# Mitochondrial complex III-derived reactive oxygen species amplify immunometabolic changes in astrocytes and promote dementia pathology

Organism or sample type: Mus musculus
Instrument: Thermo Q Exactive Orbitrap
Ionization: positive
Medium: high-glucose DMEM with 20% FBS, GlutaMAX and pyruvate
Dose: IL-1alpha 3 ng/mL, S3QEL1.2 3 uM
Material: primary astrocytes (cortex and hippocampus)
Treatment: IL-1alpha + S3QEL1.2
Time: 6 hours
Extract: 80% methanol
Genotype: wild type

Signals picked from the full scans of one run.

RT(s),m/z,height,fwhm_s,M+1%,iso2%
141,815.694,3.3e4,11,-,-
143,438.297,2.4e5,26,27,-
143,438.320,1.2e5,20,-,-
143,368.279,1.0e5,19,25,-
143,205.097,7.0e4,13,-,-
143,462.303,6.9e4,22,-,-
143,90.091,6.1e4,31,-,-
143,328.175,5.0e4,18,-,-
143,424.282,3.1e4,9,-,-
144,468.308,4.5e5,21,29,-
144,442.352,2.9e5,24,-,-
144,300.201,2.5e5,9,15,-
144,282.279,1.1e5,26,-,-
144,301.293,9.3e4,28,-,-
144,283.175,8.6e4,10,-,-
144,204.113,6.0e4,10,-,-
144,83.063,4.6e4,17,-,-
144,417.340,4.5e4,23,-,-
145,246.242,1.0e5,20,-,-
145,298.274,8.7e4,25,-,-
145,279.091,7.9e4,11,-,-
145,209.138,4.0e4,9,-,-
146,585.269,4.9e4,18,-,-
148,179.128,4.8e4,13,-,-
148,439.324,3.6e4,14,-,-
148,356.279,3.5e4,11,-,-
149,344.279,2.2e5,19,23,-
149,414.321,2.1e5,22,25,-
149,416.337,1.6e5,22,-,-
149,100.112,7.5e4,30,-,-
149,147.076,5.9e4,76,-,-
149,454.328,4.0e4,25,-,-
149,452.277,3.6e4,19,-,-
150,239.149,3.4e5,9,12,8
150,272.131,2.0e5,14,20,-
150,454.292,1.5e5,25,28,-
150,88.076,1.0e5,22,-,-
150,272.258,5.9e4,22,-,-
151,256.175,2.2e5,9,-,-
151,342.263,1.0e5,18,-,-
151,412.305,4.6e4,15,-,-
151,318.279,4.5e4,23,-,-
151,606.343,4.3e4,18,-,-
153,100.076,3.8e5,14,7,-
153,348.326,5.4e4,30,-,-
153,96.064,3.5e4,54,-,-
153,158.081,3.4e4,43,-,-
154,526.314,5.8e4,30,36,-
154,137.071,4.2e4,202,-,-
154,192.159,3.8e4,10,-,-
154,281.295,3.4e4,25,-,-
155,331.204,2.5e5,13,17,-
155,146.980,2.1e5,12,-,-
155,353.186,3.7e4,9,-,-
156,482.294,8.2e4,18,34,-
156,218.211,3.6e4,19,-,-
156,232.108,3.3e4,10,-,-
158,156.077,5.6e4,71,-,-
158,174.149,5.0e4,15,-,-
158,117.102,3.3e4,57,-,-
159,517.330,3.6e5,19,-,-
159,388.305,1.6e5,19,19,-
159,212.149,1.2e5,9,-,-
159,500.303,1.2e5,19,30,-
159,204.105,8.3e4,10,-,-
159,316.248,8.3e4,17,-,-
159,108.068,7.8e4,232,-,-
159,217.104,7.8e4,9,-,-
159,387.293,5.8e4,18,-,-
160,464.282,1.3e5,19,34,-
160,185.128,4.8e4,12,-,-
160,83.063,3.8e4,26,-,-
160,305.127,3.3e4,10,-,-
162,522.286,8.7e4,18,29,-
162,544.268,4.0e4,18,-,-
162,152.082,3.3e4,13,-,-
163,518.336,8.8e4,16,-,-
163,138.091,5.5e4,23,-,-
164,386.289,2.3e5,22,-,-
164,104.107,8.0e4,39,-,-
164,524.298,7.4e4,28,-,-
164,302.305,7.1e4,32,-,-
164,172.097,6.2e4,13,-,-
164,314.232,5.1e4,14,-,-
166,239.079,1.5e5,8,-,-
166,198.052,1.3e5,9,-,-
166,222.052,9.6e4,9,-,-
166,181.026,8.4e4,9,-,-
167,384.274,7.6e4,17,28,-
167,302.232,3.7e4,12,-,-
168,353.047,1.4e5,12,23,-
168,190.144,9.4e4,12,-,-
168,152.070,4.3e4,58,-,-
171,321.298,6.8e4,22,-,-
171,134.081,4.9e4,7,-,-
172,267.145,8.1e4,11,-,-
172,100.039,5.3e4,63,-,-
173,360.274,2.2e5,11,23,-
173,245.186,3.5e4,5,-,-
173,302.214,3.2e4,8,-,-
